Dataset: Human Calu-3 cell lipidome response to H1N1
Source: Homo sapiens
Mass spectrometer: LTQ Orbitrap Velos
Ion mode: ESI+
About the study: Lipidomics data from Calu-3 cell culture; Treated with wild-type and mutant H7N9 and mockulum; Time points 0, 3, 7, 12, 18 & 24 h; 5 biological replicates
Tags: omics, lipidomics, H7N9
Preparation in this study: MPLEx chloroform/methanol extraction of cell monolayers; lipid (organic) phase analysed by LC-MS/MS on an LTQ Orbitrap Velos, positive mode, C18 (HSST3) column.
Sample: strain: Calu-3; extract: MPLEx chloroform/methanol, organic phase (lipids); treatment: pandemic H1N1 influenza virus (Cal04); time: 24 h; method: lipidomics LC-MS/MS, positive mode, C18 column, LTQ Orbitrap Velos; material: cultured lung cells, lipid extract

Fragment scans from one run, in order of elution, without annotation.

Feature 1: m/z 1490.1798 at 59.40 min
- Abundant [25-100%]: 619.640, 744.748, 746.664, 760.733, 772.734, 1010.945
- Less abundant [5-25%]: 339.339, 392.230, 718.583, 720.645, 730.743, 732.746, 745.769, 757.742, 758.671, 759.861, 786.686, 798.719, 901.719, 929.874, 981.928, 1431.156

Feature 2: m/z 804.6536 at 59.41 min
- Abundant [25-100%]: 184.101, 420.376, 761.669
- Less abundant [5-25%]: 185.022, 322.303, 385.322, 492.356, 605.650, 624.604, 671.760, 786.817
- Low abundance [0-5%]: 745.390

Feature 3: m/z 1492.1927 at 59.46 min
- Abundant [25-100%]: 720.680, 746.670, 772.691
- Less abundant [5-25%]: 734.710, 744.830, 745.669, 747.812, 760.537, 761.687, 773.698, 929.837
- Low abundance [0-5%]: 732.700, 786.828

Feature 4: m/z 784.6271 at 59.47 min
- Abundant [25-100%]: 183.979, 725.578
- Less abundant [5-25%]: 621.304, 755.428
- Low abundance [0-5%]: 602.687, 606.568, 638.493, 724.492

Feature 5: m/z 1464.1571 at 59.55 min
- Abundant [25-100%]: 718.678, 732.746, 744.713, 746.688, 760.606, 984.118
- Less abundant [5-25%]: 393.401, 394.334, 593.553, 692.747, 720.597, 730.924, 731.755, 733.662, 734.653, 743.662, 745.568, 758.637, 772.840, 901.898, 929.744, 1405.141

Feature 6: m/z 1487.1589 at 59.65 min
- Abundant [25-100%]: 730.604, 731.590, 756.602, 757.629, 1008.002
- Less abundant [5-25%]: 339.230, 340.336, 367.418, 390.270, 391.341, 392.299, 393.340, 418.331, 419.327, 589.647, 590.712, 615.730, 616.620, 732.472, 739.693, 979.896, 1006.917

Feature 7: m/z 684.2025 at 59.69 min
- Abundant [25-100%]: 149.045, 221.084, 225.043, 341.018, 355.070, 359.028, 429.088
- Less abundant [5-25%]: 167.055, 223.064, 239.095, 281.051, 285.010, 299.061, 400.984, 418.995, 475.003

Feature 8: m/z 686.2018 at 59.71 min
- Abundant [25-100%]: 149.045, 221.084, 225.043, 285.009, 341.017, 342.018, 343.015, 355.070, 356.070, 357.068, 359.028, 360.028, 361.026, 431.086
- Less abundant [5-25%]: 167.055, 223.079, 227.039, 239.095, 287.007, 299.062, 402.982, 429.088

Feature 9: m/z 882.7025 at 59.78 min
- Abundant [25-100%]: 306.111, 478.388, 492.506, 822.730, 823.698, 852.360, 864.507, 865.554
- Less abundant [5-25%]: 184.082, 305.089, 464.378, 504.486, 563.804, 577.753, 591.252, 603.737, 697.606, 699.576, 712.478, 742.044, 795.655, 824.668

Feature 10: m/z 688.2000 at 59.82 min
- Abundant [25-100%]: 149.045, 221.084, 223.080, 225.043, 287.007, 343.015, 345.013, 357.068, 359.030, 360.028, 361.026, 362.026, 363.024
- Less abundant [5-25%]: 151.041, 227.039, 239.094, 341.017, 342.017, 344.015, 358.069, 431.087, 433.085

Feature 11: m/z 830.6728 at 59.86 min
- Abundant [25-100%]: 184.053, 787.814
- Less abundant [5-25%]: 262.169, 492.436, 493.270, 525.298, 546.636, 566.695, 572.348, 707.557, 770.593, 771.907, 800.959, 812.981

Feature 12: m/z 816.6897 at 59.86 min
- Abundant [25-100%]: 184.073, 185.077
- Less abundant [5-25%]: 186.077

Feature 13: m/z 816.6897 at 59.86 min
- Abundant [25-100%]: 184.026, 185.018, 798.778
- Less abundant [5-25%]: 186.096, 631.728, 757.695, 773.682

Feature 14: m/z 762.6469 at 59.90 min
- Abundant [25-100%]: 184.063, 762.638
- Less abundant [5-25%]: 185.172, 322.396, 638.737
- Low abundance [0-5%]: 626.558, 744.291

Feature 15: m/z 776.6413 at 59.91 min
- Abundant [25-100%]: 184.073
- Less abundant [5-25%]: 185.077, 186.077, 652.599

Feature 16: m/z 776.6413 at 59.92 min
- Abundant [25-100%]: 183.999, 185.006, 652.687
- Less abundant [5-25%]: 185.993

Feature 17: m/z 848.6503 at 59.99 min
- Abundant [25-100%]: 184.085, 789.689
- Less abundant [5-25%]: 566.300, 643.841, 665.703, 750.725, 788.793, 805.156, 807.013, 809.888
- Low abundance [0-5%]: 573.573, 728.371, 809.078, 830.818

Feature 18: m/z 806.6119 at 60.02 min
- Abundant [25-100%]: 361.435, 420.411, 446.390, 493.665, 570.438, 626.752, 645.748, 678.602, 747.832, 788.294
- Less abundant [5-25%]: 464.479, 526.143, 550.737, 569.541, 677.890, 709.876, 763.907, 777.393

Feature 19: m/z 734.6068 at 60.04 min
- Abundant [25-100%]: 184.115, 345.264, 589.643, 611.685
- Less abundant [5-25%]: 425.093, 590.443, 610.868

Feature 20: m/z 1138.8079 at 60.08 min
- Abundant [25-100%]: 403.253, 779.213, 797.784, 798.458, 949.770, 1121.151, 1122.153
- Less abundant [5-25%]: 390.252, 426.257, 463.391, 498.522, 508.738, 650.955, 690.686, 691.826, 698.471, 836.639, 994.918, 1019.902, 1066.952, 1106.685

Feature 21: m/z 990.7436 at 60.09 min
- Abundant [25-100%]: 378.205, 390.102, 426.176, 591.659, 648.784, 666.770, 878.836, 972.720
- Less abundant [5-25%]: 257.103, 305.182, 367.002, 404.286, 425.027, 603.578, 665.348, 714.336, 808.937, 824.743, 828.770, 931.710, 932.704, 959.977

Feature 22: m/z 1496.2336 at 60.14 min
- Abundant [25-100%]: 748.679
- Less abundant [5-25%]: 746.665, 747.666, 749.657, 762.691, 931.707

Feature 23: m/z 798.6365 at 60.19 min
- Abundant [25-100%]: 184.029, 739.602
- Less abundant [5-25%]: 618.759, 636.750, 738.617
- Low abundance [0-5%]: 616.718

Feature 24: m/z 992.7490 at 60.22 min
- Abundant [25-100%]: 389.122, 933.577, 934.722, 974.748
- Less abundant [5-25%]: 330.038, 388.092, 428.033, 650.706, 668.835, 731.603, 775.002, 804.977, 809.992, 810.764, 813.082, 830.752, 848.665, 911.001, 915.806, 948.960, 975.405
- Low abundance [0-5%]: 710.593

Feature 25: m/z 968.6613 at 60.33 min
- Abundant [25-100%]: 276.199, 308.251, 492.550, 626.770, 628.616, 630.731, 644.746, 879.688, 894.784, 951.464, 953.278
- Less abundant [5-25%]: 293.802, 309.368, 468.068, 499.273, 648.934, 670.571, 729.757, 786.584, 869.736, 936.550, 948.931

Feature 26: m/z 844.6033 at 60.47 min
- Abundant [25-100%]: 721.627, 785.770, 788.568
- Less abundant [5-25%]: 183.991, 275.191, 399.376, 452.233, 502.875, 512.369, 520.423, 537.735, 553.431, 664.720, 725.772, 763.509, 784.195, 801.584, 806.676, 811.740, 814.031, 814.797, 826.790

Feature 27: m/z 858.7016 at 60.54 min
- Abundant [25-100%]: 184.041, 492.515, 493.995, 513.944, 675.648, 799.637, 800.811
- Less abundant [5-25%]: 464.417, 503.539, 546.625, 552.324, 565.742, 577.779, 587.984, 602.394, 607.725, 651.730, 735.795, 736.473, 830.229, 840.057, 841.559

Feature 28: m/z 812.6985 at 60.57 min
- Abundant [25-100%]: 184.052, 753.567
- Less abundant [5-25%]: 208.031, 555.461, 605.625, 627.573, 650.756, 714.469, 725.577, 754.596, 769.676

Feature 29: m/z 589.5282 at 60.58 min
- Abundant [25-100%]: 135.112, 149.178, 235.203, 266.270, 268.318, 339.298, 365.121, 511.261
- Less abundant [5-25%]: 279.127

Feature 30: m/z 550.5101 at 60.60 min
- Abundant [25-100%]: 184.073
- Less abundant [5-25%]: 107.049

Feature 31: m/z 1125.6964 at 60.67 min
- Abundant [25-100%]: 955.527, 1011.688, 1067.901
- Less abundant [5-25%]: 899.741, 956.168
- Low abundance [0-5%]: 562.379, 843.547, 898.782, 1067.232

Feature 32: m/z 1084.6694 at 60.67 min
- Abundant [25-100%]: 1067.620
- Less abundant [5-25%]: 1011.738, 1068.432
- Low abundance [0-5%]: 1024.954

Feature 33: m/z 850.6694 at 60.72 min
- Abundant [25-100%]: 184.081, 667.583, 709.704, 791.696
- Less abundant [5-25%]: 492.516, 564.414, 763.836, 790.636, 802.105, 832.755, 841.263
- Low abundance [0-5%]: 536.464, 537.782

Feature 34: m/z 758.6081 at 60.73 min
- Abundant [25-100%]: 184.031
- Less abundant [5-25%]: 440.210, 520.739, 589.576, 617.690, 699.642
- Low abundance [0-5%]: 661.670, 673.383, 695.622

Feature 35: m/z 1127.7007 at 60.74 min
- Abundant [25-100%]: 901.912, 956.865, 957.641, 1011.593, 1013.742, 1069.685
- Less abundant [5-25%]: 524.370, 900.723, 905.311, 959.222, 998.993, 1012.589, 1067.880, 1068.781, 1091.022, 1091.909, 1099.911, 1100.831, 1102.760, 1109.163, 1110.054, 1117.914

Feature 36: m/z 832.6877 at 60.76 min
- Abundant [25-100%]: 184.018, 446.370, 472.533, 474.472, 773.687, 814.759
- Less abundant [5-25%]: 355.118, 359.284, 361.338, 387.334, 518.505, 536.580, 604.773, 631.793, 647.800, 649.536, 688.712, 703.921, 774.731, 789.488, 823.221, 824.345

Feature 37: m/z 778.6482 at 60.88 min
- Abundant [25-100%]: 184.073, 185.077, 186.077
- Less abundant [5-25%]: 120.966, 125.000, 164.008, 187.081

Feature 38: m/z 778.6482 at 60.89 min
- Abundant [25-100%]: 184.062, 185.992, 654.610, 735.650
- Less abundant [5-25%]: 185.081, 392.478, 442.351, 631.617, 637.632, 652.653, 700.833, 743.872, 760.737, 762.385
- Low abundance [0-5%]: 293.171, 352.286, 495.482, 655.623, 680.870

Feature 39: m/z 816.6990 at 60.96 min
- Abundant [25-100%]: 183.979
- Less abundant [5-25%]: 184.967, 798.744
- Low abundance [0-5%]: 631.585

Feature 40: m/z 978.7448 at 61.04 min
- Abundant [25-100%]: 796.815, 960.952
- Less abundant [5-25%]: 395.272, 499.374, 632.903, 634.790, 635.849, 637.855, 697.542, 790.696, 797.671, 798.716, 816.786, 855.817, 876.833, 920.791, 959.714, 961.744, 969.821
- Low abundance [0-5%]: 272.039, 705.491, 725.711

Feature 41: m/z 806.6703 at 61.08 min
- Abundant [25-100%]: 184.073, 264.268, 278.284, 387.289
- Less abundant [5-25%]: 164.008, 252.268, 266.283, 282.279, 296.294, 322.347, 420.323, 492.378, 628.640
- Low abundance [0-5%]: 93.070, 95.086, 104.107, 119.086, 120.966, 121.101, 146.982, 185.076, 763.554

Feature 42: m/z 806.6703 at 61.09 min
- Abundant [25-100%]: 264.219, 626.729, 644.660, 763.725
- Less abundant [5-25%]: 278.298, 420.402, 492.429, 591.662, 592.517, 623.635, 628.810, 708.551, 747.587, 748.701, 776.910, 788.705
- Low abundance [0-5%]: 550.467, 665.647

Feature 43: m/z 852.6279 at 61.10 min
- Abundant [25-100%]: 184.073
- Less abundant [5-25%]: 125.000, 185.077, 186.077

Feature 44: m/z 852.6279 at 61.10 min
- Abundant [25-100%]: 183.994, 711.701, 793.736
- Less abundant [5-25%]: 185.116, 710.741
- Low abundance [0-5%]: 709.665

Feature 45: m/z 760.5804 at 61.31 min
- Abundant [25-100%]: 184.010
- Less abundant [5-25%]: 507.243, 743.904
- Low abundance [0-5%]: 701.430

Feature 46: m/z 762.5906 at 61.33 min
- Abundant [25-100%]: 184.142
- Less abundant [5-25%]: 185.080, 294.321, 297.343, 633.387, 637.758, 638.675, 639.492, 744.753
- Low abundance [0-5%]: 448.206, 665.443

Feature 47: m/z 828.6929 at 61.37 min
- Abundant [25-100%]: 184.010, 687.722
- Less abundant [5-25%]: 185.157, 186.118, 380.029, 533.225, 591.631, 685.856, 686.810, 768.925, 769.774, 785.423, 810.782, 819.104
- Low abundance [0-5%]: 471.330, 492.528, 705.805

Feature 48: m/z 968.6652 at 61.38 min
- Abundant [25-100%]: 908.440, 909.871, 950.277, 951.252, 959.154
- Less abundant [5-25%]: 264.215, 310.125, 314.092, 352.911, 408.256, 492.425, 767.692, 782.852, 784.719, 795.959, 812.940, 813.810, 878.769, 883.060, 906.704, 931.915, 941.101

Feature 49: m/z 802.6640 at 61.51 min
- Abundant [25-100%]: 183.996
- Less abundant [5-25%]: 185.143, 186.170, 661.655

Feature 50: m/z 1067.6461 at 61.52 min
- Abundant [25-100%]: 843.392, 899.454, 955.518
- Less abundant [5-25%]: 390.033, 408.048, 787.332, 1011.587

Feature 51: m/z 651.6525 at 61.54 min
- Abundant [25-100%]: 633.790
- Less abundant [5-25%]: 267.302, 283.875, 348.410, 384.672, 429.526, 469.425, 568.016, 620.890, 621.697, 631.599, 632.284, 634.564, 636.918
- Low abundance [0-5%]: 387.464, 393.356, 427.464, 577.344

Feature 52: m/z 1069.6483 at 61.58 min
- Abundant [25-100%]: 1013.650
- Less abundant [5-25%]: 957.640, 1012.711
- Low abundance [0-5%]: 956.659

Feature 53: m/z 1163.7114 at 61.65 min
- Abundant [25-100%]: 292.219, 658.772, 659.711, 677.778, 769.768, 797.842, 822.504, 879.557, 895.755, 976.680, 1001.797, 1146.286
- Less abundant [5-25%]: 400.013, 540.197, 551.691, 676.770, 772.824, 800.876, 820.906, 837.639, 840.584, 1114.002

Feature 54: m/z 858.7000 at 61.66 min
- Abundant [25-100%]: 858.697
- Less abundant [5-25%]: 184.009, 673.707, 726.830, 799.985, 801.066, 840.753
- Low abundance [0-5%]: 273.177, 343.286, 385.277, 474.483, 529.458, 549.549, 574.457, 623.776, 675.830, 686.369, 714.740, 769.049, 771.828, 816.745, 839.852

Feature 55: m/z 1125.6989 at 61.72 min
- Abundant [25-100%]: 389.197, 523.349, 763.514, 844.516, 1038.044, 1066.045, 1108.229
- Less abundant [5-25%]: 1067.774

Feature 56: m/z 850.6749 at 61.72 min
- Abundant [25-100%]: 184.073, 850.674

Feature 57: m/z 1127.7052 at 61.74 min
- Abundant [25-100%]: 606.620, 927.933, 996.047, 1069.617, 1083.295, 1084.827, 1100.598, 1110.043
- Less abundant [5-25%]: 465.392, 470.002, 491.867, 617.565, 702.773, 761.658, 763.623, 774.575, 844.825, 865.685, 884.706, 890.330, 1067.756
- Low abundance [0-5%]: 331.048

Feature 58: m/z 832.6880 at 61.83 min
- Abundant [25-100%]: 184.130, 444.262, 448.453, 773.572
- Less abundant [5-25%]: 455.277, 461.336, 522.481, 578.887, 580.759, 607.197, 620.694, 649.684, 703.375, 709.286, 774.722

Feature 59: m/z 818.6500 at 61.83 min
- Abundant [25-100%]: 184.000, 759.693
- Less abundant [5-25%]: 184.985, 185.985, 633.741, 775.762
- Low abundance [0-5%]: 492.589

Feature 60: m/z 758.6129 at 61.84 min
- Abundant [25-100%]: 184.057, 496.464
- Less abundant [5-25%]: 392.389, 415.203, 425.347, 461.173, 462.245, 487.583, 505.133, 612.686, 634.684, 698.598, 747.194
- Low abundance [0-5%]: 292.347, 503.377, 504.397, 519.046, 521.528, 523.279, 712.720, 740.732

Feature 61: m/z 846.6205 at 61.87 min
- Abundant [25-100%]: 787.591
- Less abundant [5-25%]: 705.656, 748.598, 790.384, 803.630, 828.688

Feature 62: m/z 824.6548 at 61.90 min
- Abundant [25-100%]: 184.021, 765.681
- Less abundant [5-25%]: 683.758, 764.840

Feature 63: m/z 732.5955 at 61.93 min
- Abundant [25-100%]: 183.982, 676.413
- Less abundant [5-25%]: 242.139, 273.182, 292.274, 293.208, 449.503, 476.722, 587.892, 591.710, 634.438, 641.776, 675.432, 677.348, 706.947, 713.797, 714.790
